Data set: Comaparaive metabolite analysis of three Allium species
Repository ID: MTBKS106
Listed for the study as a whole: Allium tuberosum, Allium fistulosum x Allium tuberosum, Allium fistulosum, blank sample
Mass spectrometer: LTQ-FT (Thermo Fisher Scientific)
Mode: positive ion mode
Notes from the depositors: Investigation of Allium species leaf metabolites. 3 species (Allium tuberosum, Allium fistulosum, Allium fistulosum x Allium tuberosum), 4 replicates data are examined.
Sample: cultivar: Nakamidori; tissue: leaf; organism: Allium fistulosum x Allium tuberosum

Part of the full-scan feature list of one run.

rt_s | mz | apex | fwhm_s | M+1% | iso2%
1127 | 442.171 | 1.1e5 | 8 | - | -
1132 | 828.255 | 1.2e5 | 8 | - | -
1134 | 470.109 | 3.3e5 | 11 | - | -
1134 | 802.268 | 3.1e5 | 7 | 36 | -
1134 | 736.207 | 1.9e5 | 7 | 27 | -
1134 | 423.180 | 1.2e5 | 9 | - | -
1135 | 380.094 | 2.2e7 | 9 | 14 | 9
1135 | 759.182 | 1.7e6 | 6 | 24 | 18
1135 | 1138.271 | 5.3e5 | 6 | 53 | 22
1135 | 782.248 | 2.0e5 | 7 | 33 | -
1135 | 906.302 | 1.5e5 | 6 | - | -
1135 | 826.238 | 1.5e5 | 7 | 28 | -
1135 | 766.181 | 1.2e5 | 11 | 34 | -
1135 | 1138.235 | 1.2e5 | 6 | - | -
1135 | 846.301 | 1.1e5 | 8 | - | -
1137 | 736.170 | 5.1e5 | 11 | 29 | -
1137 | 235.181 | 2.7e5 | 12 | - | -
1137 | 777.196 | 1.1e5 | 8 | - | -
1137 | 742.253 | 1.1e5 | 6 | - | -
1141 | 380.095 | 3.5e6 | 6 | - | -
1143 | 770.320 | 1.3e5 | 8 | 37 | -
1145 | 235.180 | 2.0e5 | 8 | 22 | -
1146 | 373.222 | 2.6e5 | 8 | 18 | -
1146 | 558.255 | 1.2e5 | 8 | - | -
1146 | 641.153 | 1.1e5 | 8 | 25 | -
1148 | 376.039 | 2.8e5 | 10 | - | -
1151 | 235.180 | 2.3e5 | 18 | - | -
1153 | 417.176 | 1.7e5 | 9 | - | -
1155 | 1081.304 | 1.1e5 | 10 | 58 | -
1163 | 757.219 | 7.6e5 | 10 | 33 | -
1166 | 417.103 | 2.6e5 | 19 | 21 | -
1168 | 387.092 | 5.1e5 | 17 | 12 | -
1168 | 235.181 | 2.6e5 | 21 | - | -
1176 | 470.109 | 4.0e5 | 7 | - | -
1178 | 323.073 | 1.5e5 | 9 | - | -
1178 | 404.119 | 1.4e5 | 20 | 15 | -
1181 | 482.038 | 1.7e5 | 13 | - | -
1183 | 470.109 | 4.9e5 | 8 | 14 | 12
1185 | 766.181 | 6.7e5 | 8 | 32 | -
1185 | 798.243 | 1.8e5 | 6 | 31 | -
1185 | 796.191 | 1.3e5 | 8 | - | -
1186 | 380.094 | 6.1e6 | 10 | 15 | 9
1188 | 235.181 | 2.9e5 | 28 | 16 | -
1188 | 1298.343 | 1.3e5 | 7 | 69 | -
1189 | 979.275 | 4.4e5 | 9 | 48 | 17
1189 | 380.032 | 1.4e5 | 273 | - | -
1191 | 919.252 | 2.0e6 | 7 | 49 | 16
1191 | 528.116 | 2.3e5 | 9 | 45 | -
1195 | 611.161 | 1.7e6 | 9 | 34 | 7
1202 | 949.261 | 2.7e6 | 10 | 49 | 13
1202 | 235.181 | 3.1e5 | 26 | 15 | -
1202 | 543.121 | 2.4e5 | 12 | 62 | -
1202 | 976.223 | 2.2e5 | 9 | 99 | -
1207 | 380.033 | 1.1e5 | 10 | - | -
1212 | 382.110 | 5.9e5 | 8 | 13 | 8
1212 | 552.193 | 2.3e5 | 10 | 23 | -
1212 | 630.112 | 2.1e5 | 10 | 23 | -
1212 | 362.181 | 1.1e5 | 7 | - | -
1219 | 470.108 | 2.4e6 | 11 | 13 | 15
1230 | 979.272 | 1.1e5 | 9 | 49 | -
1232 | 391.233 | 1.3e5 | 9 | - | -
1234 | 697.162 | 3.6e5 | 8 | 26 | -
1236 | 919.251 | 7.8e5 | 8 | 52 | 17
1238 | 235.181 | 2.1e5 | 13 | - | -
1240 | 434.202 | 1.6e5 | 8 | - | -
1244 | 392.192 | 4.4e5 | 7 | 14 | -
1244 | 766.350 | 2.6e5 | 7 | 28 | -
1244 | 235.180 | 2.5e5 | 9 | - | -
1244 | 276.586 | 1.6e5 | 9 | - | -
1244 | 749.324 | 1.5e5 | 7 | - | -
1244 | 983.441 | 1.3e5 | 11 | 57 | -
1245 | 949.263 | 6.0e5 | 11 | 45 | 11
1251 | 517.156 | 2.4e5 | 10 | 21 | -
1251 | 235.181 | 2.3e5 | 10 | - | -
1251 | 552.193 | 1.1e5 | 10 | - | -
1255 | 235.181 | 2.0e5 | 8 | - | -
1259 | 979.272 | 1.2e5 | 6 | 45 | -
1267 | 949.262 | 1.4e5 | 10 | 48 | -
1277 | 235.181 | 2.3e5 | 13 | - | -
1279 | 470.109 | 5.1e5 | 13 | 13 | 16
1282 | 412.067 | 2.1e5 | 9 | - | -
1284 | 982.835 | 8.2e5 | 9 | 139 | -
1284 | 751.107 | 5.3e5 | 9 | - | -
1284 | 750.857 | 3.5e5 | 9 | 119 | -
1284 | 751.609 | 2.4e5 | 9 | - | -
1284 | 982.810 | 1.6e5 | 7 | 155 | -
1286 | 235.181 | 3.0e5 | 15 | - | -
1288 | 1081.882 | 1.7e5 | 8 | 200 | -
1288 | 331.154 | 1.4e5 | 8 | - | -
1294 | 309.154 | 2.5e5 | 8 | - | -
1294 | 671.222 | 2.3e5 | 8 | - | -
1294 | 326.181 | 1.6e5 | 10 | - | -
1296 | 507.280 | 1.1e5 | 9 | 38 | -
1301 | 475.218 | 1.8e5 | 8 | 26 | -
1309 | 977.503 | 2.4e5 | 8 | 164 | -
1309 | 747.108 | 1.6e5 | 8 | 47 | -
1309 | 746.857 | 1.1e5 | 8 | 107 | -
1311 | 235.181 | 2.6e5 | 28 | - | -
1316 | 395.191 | 2.6e5 | 10 | 13 | -
1319 | 235.181 | 2.5e5 | 6 | - | -
1329 | 624.303 | 1.3e5 | 9 | - | -
1334 | 235.181 | 2.4e5 | 10 | - | -
1336 | 269.102 | 1.6e5 | 8 | - | -
1340 | 595.166 | 4.6e5 | 8 | 22 | -
1340 | 235.180 | 2.6e5 | 16 | 16 | -
1346 | 506.202 | 1.2e5 | 9 | - | -
1352 | 405.176 | 1.7e5 | 9 | - | -
1352 | 919.251 | 1.1e5 | 9 | 36 | -
1353 | 787.208 | 1.1e5 | 9 | 33 | -
1355 | 428.098 | 1.3e5 | 9 | - | -
1359 | 461.165 | 4.4e5 | 10 | 17 | -
1359 | 235.180 | 2.4e5 | 20 | - | -
1359 | 478.192 | 1.4e5 | 10 | 22 | -
1359 | 556.111 | 1.3e5 | 10 | 20 | -
1363 | 1106.548 | 3.7e5 | 9 | 91 | -
1363 | 756.006 | 2.3e5 | 9 | 112 | -
1363 | 738.034 | 1.5e5 | 9 | 93 | -
1365 | 465.233 | 2.2e5 | 9 | - | -
1367 | 178.035 | 1.1e5 | 13 | - | -
1370 | 235.181 | 2.0e5 | 8 | - | -
1379 | 235.181 | 2.3e5 | 8 | - | -
1389 | 178.035 | 1.1e5 | 14 | - | -
1391 | 625.176 | 2.2e5 | 9 | - | -
1397 | 235.180 | 2.5e5 | 31 | - | -
1397 | 1131.450 | 1.7e5 | 10 | 51 | -
1400 | 810.106 | 2.5e5 | 11 | 64 | -
1400 | 810.356 | 2.5e5 | 11 | - | -
1400 | 235.181 | 2.2e5 | 15 | - | -
1400 | 809.855 | 1.4e5 | 9 | 77 | -
1404 | 235.180 | 2.4e5 | 20 | - | -
1409 | 449.108 | 1.4e5 | 9 | 31 | -
1414 | 224.012 | 1.2e5 | 8 | - | -
1416 | 1179.579 | 1.9e5 | 10 | 61 | -
1424 | 1193.596 | 2.1e5 | 10 | 64 | -
1426 | 235.181 | 2.5e5 | 18 | - | -
1426 | 224.012 | 1.3e5 | 64 | - | -
1430 | 969.398 | 1.4e6 | 10 | 50 | 14
1430 | 512.162 | 2.2e5 | 10 | - | -
1439 | 757.198 | 2.9e5 | 9 | 35 | -
1441 | 1177.601 | 5.8e5 | 11 | 63 | 23
1441 | 645.782 | 1.2e5 | 11 | 83 | -
1443 | 235.181 | 2.2e5 | 9 | 18 | -
1447 | 235.180 | 2.4e5 | 8 | - | -
1447 | 224.012 | 1.2e5 | 16 | - | -
1449 | 787.208 | 4.4e5 | 8 | 34 | -
1455 | 461.238 | 5.4e5 | 11 | 20 | -
1455 | 235.181 | 2.5e5 | 13 | - | -
1455 | 515.157 | 2.1e5 | 11 | - | -
1470 | 224.012 | 1.3e5 | 24 | - | -
1471 | 235.181 | 2.2e5 | 5 | - | -
1475 | 235.180 | 2.3e5 | 5 | - | -
1475 | 224.012 | 1.3e5 | 14 | - | -
1477 | 445.243 | 1.5e5 | 9 | 28 | -
1487 | 454.113 | 7.1e5 | 10 | 13 | 13
1487 | 757.197 | 1.3e5 | 8 | 30 | -
1492 | 235.180 | 2.5e5 | 44 | - | -
1496 | 224.012 | 1.4e5 | 19 | - | -
1514 | 459.222 | 1.3e5 | 9 | 16 | -
1515 | 224.012 | 1.6e5 | 40 | - | -
1526 | 1069.795 | 1.9e5 | 11 | 181 | -
1526 | 454.114 | 1.7e5 | 9 | 11 | -
1533 | 235.180 | 2.9e5 | 23 | - | -
1533 | 1105.415 | 2.2e5 | 11 | 65 | 20
1535 | 369.013 | 1.1e5 | 12 | - | -
1537 | 609.181 | 2.3e5 | 10 | 23 | -
1547 | 235.180 | 3.0e5 | 24 | - | -
1549 | 1105.414 | 2.1e5 | 10 | 72 | 24
1567 | 235.180 | 3.2e5 | 32 | 13 | -
1569 | 489.197 | 1.2e5 | 10 | - | -
1579 | 235.181 | 3.1e5 | 7 | - | -
1584 | 241.074 | 1.3e5 | 15 | - | -
1588 | 508.090 | 1.9e5 | 9 | 18 | -
1593 | 807.345 | 1.9e5 | 9 | 43 | -
1593 | 241.074 | 1.3e5 | 16 | - | -
1595 | 475.217 | 1.2e5 | 11 | 27 | -
1598 | 486.085 | 2.2e5 | 9 | 23 | 19
1604 | 235.181 | 3.1e5 | 7 | - | -
1605 | 224.186 | 1.2e5 | 8 | - | -
1618 | 301.042 | 1.1e5 | 13 | - | -
1625 | 241.074 | 1.4e5 | 35 | - | -
1633 | 235.180 | 3.4e5 | 52 | - | -
1649 | 301.042 | 1.2e5 | 12 | - | -
1653 | 235.180 | 3.0e5 | 12 | - | -
1673 | 235.180 | 3.4e5 | 28 | - | -
1675 | 241.075 | 1.4e5 | 7 | - | -
1684 | 241.075 | 1.5e5 | 7 | 9 | -
1684 | 374.160 | 1.3e5 | 9 | - | -
1697 | 235.180 | 3.6e5 | 29 | 15 | -
1704 | 344.149 | 2.5e6 | 11 | 2 | 3
1704 | 687.291 | 1.0e6 | 9 | 40 | 6
1704 | 345.153 | 5.5e5 | 11 | 12 | -
1704 | 952.423 | 1.5e5 | 11 | 51 | 15
1708 | 241.075 | 1.6e5 | 14 | - | -
1718 | 235.180 | 3.2e5 | 22 | 4 | -
1720 | 241.074 | 1.6e5 | 11 | - | -
1730 | 235.180 | 3.3e5 | 51 | - | -
1739 | 241.074 | 1.9e5 | 23 | - | -
1761 | 685.275 | 1.2e5 | 10 | 51 | -
1767 | 241.075 | 1.8e5 | 8 | - | -
1771 | 241.074 | 2.1e5 | 47 | - | -
